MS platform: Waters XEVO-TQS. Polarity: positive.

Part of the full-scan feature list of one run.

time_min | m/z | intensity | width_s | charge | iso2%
8.75 | 348.007 | 2.2e7 | 13 | - | -
8.75 | 150.317 | 2.2e7 | 79 | - | -
8.75 | 348.071 | 2.2e7 | 13 | - | -
8.75 | 149.740 | 2.0e7 | 73 | - | -
8.75 | 348.263 | 1.9e7 | 13 | - | -
8.75 | 347.751 | 1.8e7 | 13 | - | -
8.75 | 622.682 | 1.1e7 | 174 | - | -
8.75 | 489.669 | 1.1e7 | 317 | - | -
8.75 | 797.807 | 9.6e6 | 174 | - | -
8.75 | 797.935 | 9.4e6 | 361 | - | -
8.75 | 577.620 | 9.4e6 | 101 | - | -
8.75 | 446.525 | 8.9e6 | 241 | - | -
8.75 | 584.597 | 8.1e6 | 228 | - | -
8.75 | 798.575 | 8.0e6 | 215 | - | -
8.75 | 608.344 | 7.9e6 | 33 | - | -
8.75 | 622.810 | 7.5e6 | 114 | - | -
8.75 | 666.976 | 7.5e6 | 36 | - | -
8.75 | 623.131 | 7.4e6 | 48 | - | -
8.75 | 578.964 | 6.7e6 | 57 | - | -
8.75 | 579.156 | 6.5e6 | 42 | - | -
8.75 | 579.092 | 6.4e6 | 38 | - | -
8.75 | 358.121 | 5.7e6 | 32 | - | -
8.81 | 150.253 | 2.4e7 | 86 | - | -
8.81 | 149.676 | 1.7e7 | 70 | - | -
8.81 | 149.612 | 1.3e7 | 48 | - | -
8.81 | 798.063 | 1.0e7 | 491 | - | -
8.81 | 797.871 | 1.0e7 | 222 | - | -
8.81 | 533.645 | 9.4e6 | 152 | - | -
8.81 | 519.946 | 8.1e6 | 20 | - | -
8.81 | 607.960 | 8.0e6 | 42 | - | -
8.81 | 490.693 | 7.8e6 | 25 | - | -
8.81 | 623.067 | 7.7e6 | 128 | - | -
8.81 | 579.220 | 7.7e6 | 58 | - | -
8.81 | 138.921 | 7.0e6 | 20 | - | -
8.81 | 622.938 | 7.0e6 | 136 | - | -
8.81 | 667.360 | 6.4e6 | 32 | - | -
8.81 | 667.296 | 6.4e6 | 70 | - | -
8.81 | 666.848 | 6.2e6 | 45 | - | -
8.81 | 652.126 | 6.1e6 | 57 | - | -
8.81 | 445.629 | 5.9e6 | 35 | - | -
8.81 | 520.331 | 5.7e6 | 23 | - | -
8.81 | 564.434 | 5.5e6 | 39 | - | -
8.86 | 150.060 | 2.6e7 | 92 | - | -
8.86 | 118.049 | 2.2e7 | 171 | - | -
8.86 | 118.177 | 2.2e7 | 114 | - | -
8.86 | 117.985 | 2.1e7 | 171 | - | -
8.86 | 118.241 | 2.1e7 | 171 | - | -
8.86 | 118.113 | 2.0e7 | 171 | - | -
8.86 | 117.857 | 1.8e7 | 282 | - | -
8.86 | 150.381 | 1.7e7 | 76 | - | -
8.86 | 117.793 | 1.6e7 | 117 | - | -
8.86 | 117.729 | 1.4e7 | 301 | - | -
8.86 | 797.999 | 1.1e7 | 332 | - | -
8.86 | 797.743 | 7.8e6 | 112 | - | -
8.86 | 651.998 | 7.8e6 | 30 | - | -
8.86 | 578.772 | 7.7e6 | 105 | - | -
8.86 | 534.733 | 7.2e6 | 25 | - | -
8.86 | 578.900 | 7.2e6 | 67 | - | -
8.86 | 535.117 | 6.9e6 | 74 | - | -
8.86 | 798.831 | 6.9e6 | 17 | - | -
8.86 | 623.451 | 6.2e6 | 23 | - | -
8.86 | 520.075 | 5.9e6 | 33 | - | -
8.86 | 650.398 | 5.7e6 | 25 | - | -
8.93 | 149.868 | 2.8e7 | 60 | - | -
8.93 | 150.125 | 2.5e7 | 105 | - | -
8.93 | 149.804 | 2.1e7 | 89 | - | -
8.93 | 563.986 | 7.4e6 | 83 | - | -
8.93 | 578.836 | 6.6e6 | 20 | - | -
8.93 | 608.280 | 6.4e6 | 143 | - | -
8.93 | 754.795 | 6.3e6 | 67 | - | -
8.93 | 388.208 | 6.3e6 | 29 | - | -
8.93 | 358.185 | 5.7e6 | 35 | - | -
8.93 | 489.605 | 5.6e6 | 23 | - | -
8.98 | 150.445 | 1.2e7 | 82 | - | -
8.98 | 534.669 | 9.5e6 | 275 | - | -
8.98 | 445.693 | 8.8e6 | 146 | - | -
8.98 | 563.794 | 5.8e6 | 36 | - | -
9.04 | 579.028 | 7.3e6 | 57 | - | -
9.04 | 474.498 | 5.7e6 | 22 | - | -
9.09 | 628.507 | 7.3e6 | 117 | - | -
9.28 | 685.667 | 9.9e6 | 22 | - | -
9.28 | 686.051 | 9.5e6 | 16 | - | -
9.34 | 683.810 | 2.0e7 | 32 | - | -
9.34 | 684.130 | 1.9e7 | 25 | - | -
9.34 | 684.066 | 1.7e7 | 44 | - | -
9.34 | 684.002 | 1.6e7 | 95 | - | -
9.34 | 684.258 | 1.6e7 | 25 | - | -
9.34 | 683.874 | 1.6e7 | 98 | - | -
9.34 | 683.938 | 1.5e7 | 47 | - | -
9.34 | 683.682 | 1.5e7 | 66 | - | -
9.34 | 683.554 | 1.5e7 | 32 | - | -
9.34 | 684.195 | 1.5e7 | 76 | - | -
9.34 | 684.322 | 1.4e7 | 111 | - | -
9.34 | 684.835 | 1.4e7 | 32 | - | -
9.34 | 683.618 | 1.3e7 | 92 | - | -
9.34 | 684.771 | 1.3e7 | 44 | - | -
9.34 | 685.155 | 1.3e7 | 16 | - | -
9.34 | 684.963 | 1.2e7 | 38 | - | -
9.34 | 684.387 | 1.2e7 | 35 | - | -
9.34 | 684.579 | 1.1e7 | 51 | - | -
9.34 | 685.091 | 1.1e7 | 51 | - | -
9.34 | 684.514 | 1.1e7 | 35 | - | -
9.34 | 684.899 | 1.1e7 | 47 | - | -
9.34 | 683.490 | 1.1e7 | 35 | - | -
9.34 | 684.706 | 1.1e7 | 76 | - | -
9.34 | 685.219 | 1.1e7 | 16 | - | -
9.34 | 685.987 | 1.1e7 | 19 | - | -
9.34 | 685.027 | 1.0e7 | 32 | - | -
9.34 | 685.347 | 9.4e6 | 19 | - | -
9.34 | 685.923 | 9.3e6 | 16 | - | -
9.34 | 685.731 | 9.3e6 | 13 | - | -
9.34 | 686.115 | 9.3e6 | 16 | - | -
9.34 | 685.411 | 8.9e6 | 28 | - | -
9.34 | 685.795 | 8.9e6 | 13 | - | -
9.34 | 685.283 | 8.3e6 | 38 | - | -
9.34 | 686.243 | 7.0e6 | 16 | - | -
9.39 | 683.746 | 1.3e7 | 104 | - | -
9.39 | 684.450 | 9.8e6 | 66 | - | -
9.39 | 684.643 | 9.4e6 | 51 | - | -
9.39 | 685.859 | 8.5e6 | 16 | - | -
9.39 | 610.073 | 7.2e6 | 19 | - | -
9.39 | 711.334 | 6.7e6 | 28 | - | -
9.44 | 757.931 | 1.9e7 | 19 | - | -
9.44 | 757.995 | 1.9e7 | 22 | - | -
9.44 | 758.059 | 1.8e7 | 22 | - | -
9.44 | 757.739 | 1.7e7 | 25 | - | -
9.44 | 757.675 | 1.7e7 | 22 | - | -
9.44 | 757.867 | 1.6e7 | 22 | - | -
9.44 | 757.803 | 1.5e7 | 25 | - | -
9.44 | 758.123 | 1.5e7 | 19 | - | -
9.44 | 758.507 | 1.5e7 | 16 | - | -
9.44 | 758.187 | 1.5e7 | 19 | - | -
9.44 | 757.611 | 1.4e7 | 25 | - | -
9.44 | 758.443 | 1.4e7 | 16 | - | -
9.44 | 759.083 | 1.4e7 | 16 | - | -
9.44 | 758.891 | 1.4e7 | 16 | - | -
9.44 | 758.955 | 1.3e7 | 19 | - | -
9.44 | 758.699 | 1.3e7 | 19 | - | -
9.44 | 758.571 | 1.3e7 | 28 | - | -
9.44 | 757.547 | 1.3e7 | 19 | - | -
9.44 | 758.379 | 1.3e7 | 19 | - | -
9.44 | 758.315 | 1.3e7 | 16 | - | -
9.44 | 758.251 | 1.2e7 | 25 | - | -
9.44 | 758.763 | 1.2e7 | 19 | - | -
9.44 | 758.635 | 1.2e7 | 16 | - | -
9.44 | 759.979 | 1.2e7 | 16 | - | -
9.44 | 759.147 | 1.2e7 | 16 | - | -
9.44 | 759.019 | 1.2e7 | 28 | - | -
9.44 | 759.659 | 1.1e7 | 22 | - | -
9.44 | 759.531 | 1.1e7 | 16 | - | -
9.44 | 759.851 | 1.1e7 | 22 | - | -
9.44 | 759.339 | 1.1e7 | 13 | - | -
9.44 | 759.211 | 1.1e7 | 16 | - | -
9.44 | 759.275 | 1.1e7 | 16 | - | -
9.44 | 759.915 | 1.1e7 | 13 | - | -
9.44 | 759.787 | 1.1e7 | 13 | - | -
9.44 | 759.403 | 1.1e7 | 16 | - | -
9.44 | 760.235 | 1.0e7 | 19 | - | -
9.44 | 759.723 | 1.0e7 | 16 | - | -
9.44 | 760.107 | 1.0e7 | 22 | - | -
9.44 | 760.363 | 9.4e6 | 13 | - | -
9.44 | 760.171 | 9.4e6 | 13 | - | -
9.49 | 758.827 | 1.4e7 | 16 | - | -
9.49 | 760.043 | 1.2e7 | 16 | - | -
9.49 | 759.467 | 1.1e7 | 16 | - | -
9.49 | 759.595 | 8.8e6 | 22 | - | -
9.49 | 487.941 | 6.4e6 | 22 | - | -
9.60 | 628.187 | 7.0e6 | 22 | - | -
9.71 | 570.387 | 1.5e7 | 92 | - | -
9.71 | 570.579 | 1.4e7 | 101 | - | -
9.71 | 570.451 | 1.4e7 | 117 | - | -
9.71 | 570.259 | 1.3e7 | 190 | - | -
9.71 | 570.195 | 1.2e7 | 82 | - | -
9.71 | 570.067 | 1.1e7 | 44 | - | -
9.71 | 570.643 | 1.0e7 | 60 | - | -
9.71 | 570.771 | 9.9e6 | 25 | - | -
9.71 | 570.707 | 9.7e6 | 54 | - | -
9.71 | 750.378 | 9.7e6 | 336 | - | -
9.71 | 570.003 | 9.6e6 | 57 | - | -
9.71 | 752.490 | 6.6e6 | 28 | - | -
9.76 | 570.323 | 1.6e7 | 70 | - | -
9.76 | 570.515 | 1.3e7 | 117 | - | -
9.76 | 570.131 | 1.2e7 | 79 | - | -
9.92 | 797.871 | 8.5e6 | 114 | - | -
9.92 | 709.477 | 7.7e6 | 13 | - | -
9.92 | 711.334 | 6.7e6 | 22 | - | -
9.97 | 752.362 | 9.9e6 | 339 | - | -
9.97 | 540.110 | 8.2e6 | 72 | - | -
10.02 | 754.538 | 8.8e6 | 63 | - | -
10.07 | 610.201 | 8.9e6 | 101 | - | -
10.07 | 577.620 | 8.7e6 | 44 | - | -
10.07 | 562.001 | 8.1e6 | 32 | - | -
10.13 | 474.114 | 1.0e7 | 101 | - | -
10.13 | 797.935 | 9.9e6 | 297 | - | -
10.13 | 628.315 | 9.6e6 | 127 | - | -
10.13 | 610.265 | 8.0e6 | 32 | - | -
10.13 | 488.005 | 7.1e6 | 38 | - | -
10.23 | 496.198 | 9.5e6 | 101 | - | -
10.23 | 711.270 | 8.7e6 | 364 | - | -
10.29 | 609.945 | 9.6e6 | 136 | - | -
